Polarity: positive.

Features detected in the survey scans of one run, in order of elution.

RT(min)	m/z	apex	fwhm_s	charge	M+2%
13.18	302.902	5.1e0	4	-	-
13.18	463.309	5.1e0	3	-	-
13.18	109.974	4.5e0	4	-	-
13.18	131.534	4.1e0	4	-	-
13.19	429.349	9.3e0	3	-	-
13.19	102.132	8.4e0	4	-	-
13.19	428.341	5.2e0	2	-	-
13.20	163.999	7.1e0	6	-	-
13.22	246.892	4.1e0	4	-	-
13.23	114.021	1.0e1	7	-	-
13.23	102.097	9.9e0	4	-	-
13.23	100.105	4.1e0	4	-	-
13.23	125.969	1.0e1	5	-	-
13.23	117.963	1.0e1	4	-	-
13.23	417.247	1.0e1	4	-	-
13.25	182.974	3.9e1	15	-	-
13.25	156.998	1.3e1	4	-	-
13.25	102.511	4.1e0	6	-	-
13.26	149.026	9.3e0	4	-	-
13.26	570.455	7.1e0	5	-	-
13.27	447.257	4.4e1	3	-	-
13.27	506.274	1.1e1	6	-	-
13.28	312.271	3.5e1	4	-	-
13.28	158.967	2.3e1	7	-	-
13.28	101.513	1.1e1	9	-	-
13.28	270.109	1.8e1	6	-	-
13.28	487.358	1.1e1	7	-	-
13.28	101.969	4.1e0	5	-	-
13.29	144.992	1.7e1	6	-	-
13.29	578.194	1.1e1	3	-	-
13.30	128.954	1.1e1	4	-	-
13.31	186.988	3.0e1	11	-	-
13.31	142.996	1.8e1	12	-	-
13.31	417.260	1.0e1	3	-	-
13.32	117.967	1.5e1	7	-	-
13.32	536.196	1.2e1	6	-	-
13.33	539.195	3.8e1	7	-	-
13.33	484.284	8.1e0	4	-	-
13.33	570.448	6.1e0	4	-	-
13.34	143.969	4.6e1	4	-	-
13.34	505.255	3.0e1	4	-	-
13.34	541.200	1.9e1	5	-	-
13.34	487.389	1.4e1	6	-	-
13.34	154.971	1.3e1	3	-	-
13.35	101.014	8.1e0	7	-	-
13.35	109.971	6.1e0	6	-	-
13.35	185.992	6.1e0	4	-	-
13.36	186.985	2.8e1	7	-	-
13.36	138.978	1.4e1	4	-	-
13.36	639.139	1.1e1	5	-	-
13.37	312.271	4.3e1	9	-	-
13.37	188.991	5.1e0	3	-	-
13.38	141.968	4.5e1	13	-	-
13.38	241.893	2.5e1	7	-	-
13.38	484.295	1.1e1	4	-	-
13.38	435.265	8.1e0	5	-	-
13.39	313.915	1.2e1	5	-	-
13.39	491.169	8.1e0	4	-	-
13.40	243.897	3.7e1	8	-	-
13.40	290.614	2.1e1	8	-	-
13.40	540.202	1.7e1	5	-	-
13.40	145.961	1.7e1	13	-	-
13.41	354.934	7.1e0	5	-	-
13.43	137.975	1.6e1	7	-	-
13.44	110.022	3.2e1	28	-	-
13.44	101.015	1.0e1	4	-	-
13.44	300.992	7.1e0	6	-	-
13.45	102.130	8.9e0	4	-	-
13.45	505.263	3.1e1	13	-	-
13.46	541.197	1.9e1	5	-	-
13.46	124.963	9.1e0	4	-	-
13.47	141.989	2.8e1	4	-	-
13.47	223.998	2.4e1	6	-	-
13.47	109.024	4.1e0	6	-	-
13.48	447.258	4.5e1	8	-	-
13.48	241.892	2.4e1	3	-	-
13.49	112.522	3.2e1	30	-	-
13.49	270.102	1.8e1	4	-	-
13.49	271.099	1.4e1	4	-	-
13.49	101.510	1.1e1	6	-	-
13.50	243.891	3.6e1	4	-	-
13.50	201.013	1.1e1	5	-	-
13.50	302.987	2.4e1	4	-	-
13.50	290.620	1.5e1	5	-	-
13.50	102.125	8.1e0	4	-	-
13.51	578.205	1.0e1	4	-	-
13.52	286.924	9.1e0	2	-	-
13.53	540.213	9.1e0	6	-	-
13.53	790.600	7.1e0	3	-	-
13.53	102.510	5.1e0	7	-	-
13.54	145.962	2.4e1	6	-	-
13.56	182.970	3.5e1	3	-	-
13.56	483.282	2.5e1	16	-	-
13.56	101.013	1.2e1	11	-	-
13.56	187.987	4.1e0	5	-	-
13.56	223.993	2.0e1	3	-	-
13.56	138.978	1.0e1	6	-	-
13.56	178.992	7.6e0	3	-	-
13.56	110.518	4.1e0	5	-	-
13.57	245.887	1.7e1	11	-	-
13.58	538.194	4.1e0	5	-	-
13.59	271.104	1.0e1	4	-	-
13.60	153.968	7.1e0	5	-	-
13.60	102.091	7.1e0	5	-	-
13.61	448.261	1.5e1	3	-	-
13.61	115.969	3.0e1	8	-	-
13.62	182.977	3.8e1	3	-	-
13.62	145.958	2.1e1	3	-	-
13.62	101.513	1.2e1	4	-	-
13.64	270.101	2.0e1	5	-	-
13.64	541.195	1.4e1	8	-	-
13.64	102.135	7.1e0	5	-	-
13.65	447.259	3.8e1	5	-	-
13.65	505.267	2.6e1	4	-	-
13.65	188.983	5.1e0	4	-	-
13.66	284.924	1.7e1	5	-	-
13.67	112.522	3.7e1	13	-	-
13.67	312.271	3.0e1	9	-	-
13.67	143.001	1.8e1	6	-	-
13.67	272.888	7.1e0	6	-	-
13.68	101.510	1.2e1	11	-	-
13.68	113.517	4.1e0	5	-	-
13.69	117.965	9.1e0	4	-	-
13.70	186.986	3.3e1	14	-	-
13.70	336.333	1.2e1	5	-	-
13.70	537.187	1.1e1	4	-	-
13.71	639.158	8.1e0	5	-	-
13.72	113.973	1.8e1	4	-	-
13.72	137.972	1.5e1	4	-	-
13.72	157.000	1.1e1	4	-	-
13.72	100.967	6.0e0	4	-	-
13.72	140.999	4.5e1	19	-	-
13.72	313.283	1.0e1	3	-	-
13.72	337.271	1.0e1	2	-	-
13.73	102.507	6.1e0	6	-	-
13.74	243.895	3.8e1	13	-	-
13.74	101.073	1.8e1	4	-	-
13.74	270.109	1.3e1	4	-	-
13.75	746.595	1.0e1	2	-	-
13.76	241.894	2.3e1	8	-	-
13.76	422.398	8.3e0	5	-	-
13.77	110.958	6.1e0	4	-	-
13.78	178.993	1.1e1	7	-	-
13.78	114.020	8.1e0	16	-	-
13.78	115.969	2.6e1	4	-	-
13.78	154.971	1.9e1	7	-	-
13.78	338.339	5.1e0	5	-	-
13.79	223.999	2.8e1	13	-	-
13.80	243.897	4.1e1	3	-	-
13.80	256.927	1.4e1	5	-	-
13.80	483.299	6.1e0	4	-	-
13.81	183.964	6.3e0	4	-	-
13.83	138.981	1.0e1	5	-	-
13.83	117.970	9.1e0	2	-	-
13.83	508.503	4.1e0	4	-	-
13.84	141.992	3.2e1	5	-	-
13.85	102.094	1.0e1	3	-	-
13.85	285.922	8.1e0	4	-	-
13.86	100.016	2.0e1	21	-	-
13.87	751.520	6.1e0	3	-	-
13.89	101.513	1.3e1	8	-	-
13.89	702.540	1.3e1	10	-	-
13.89	156.999	1.0e1	4	-	-
13.89	112.971	8.1e0	4	-	-
13.89	239.893	5.6e0	7	-	-
13.90	113.965	1.7e1	6	-	-
13.90	101.013	1.3e1	31	-	-
13.92	186.987	3.3e1	12	-	-
13.92	158.970	1.2e1	8	-	-
13.92	196.007	5.1e0	4	-	-
13.93	112.523	3.2e1	8	-	-
13.93	658.521	1.2e1	8	-	-
13.93	464.425	6.1e0	7	-	-
13.94	140.954	1.1e1	5	-	-
13.94	408.387	1.0e1	5	-	-
13.94	707.503	8.1e0	4	-	-
13.94	663.466	8.1e0	3	-	-
13.94	128.957	6.1e0	6	-	-
13.95	614.511	1.2e1	4	-	-
13.95	575.424	6.1e0	7	-	-
13.96	246.899	4.1e0	5	-	-
13.97	124.959	6.1e0	4	-	-
13.97	273.177	6.1e0	5	-	-
13.98	156.996	1.1e1	5	-	-
13.98	286.919	8.1e0	5	-	-
13.98	100.962	8.1e0	5	-	-
13.99	166.987	5.1e0	5	-	-
14.01	223.996	3.0e1	12	-	-
14.01	110.026	2.3e1	6	-	-
14.01	103.958	6.1e0	4	-	-
14.01	834.599	5.1e0	3	-	-
14.02	101.510	1.0e1	3	-	-
14.02	157.003	9.1e0	3	-	-
14.03	113.968	1.8e1	4	-	-
14.04	141.989	3.8e1	4	-	-
14.04	137.969	1.5e1	6	-	-
14.04	790.592	1.0e1	3	-	-
14.04	125.963	5.1e0	4	-	-
14.05	142.994	2.0e1	7	-	-
14.05	686.571	7.1e0	3	-	-
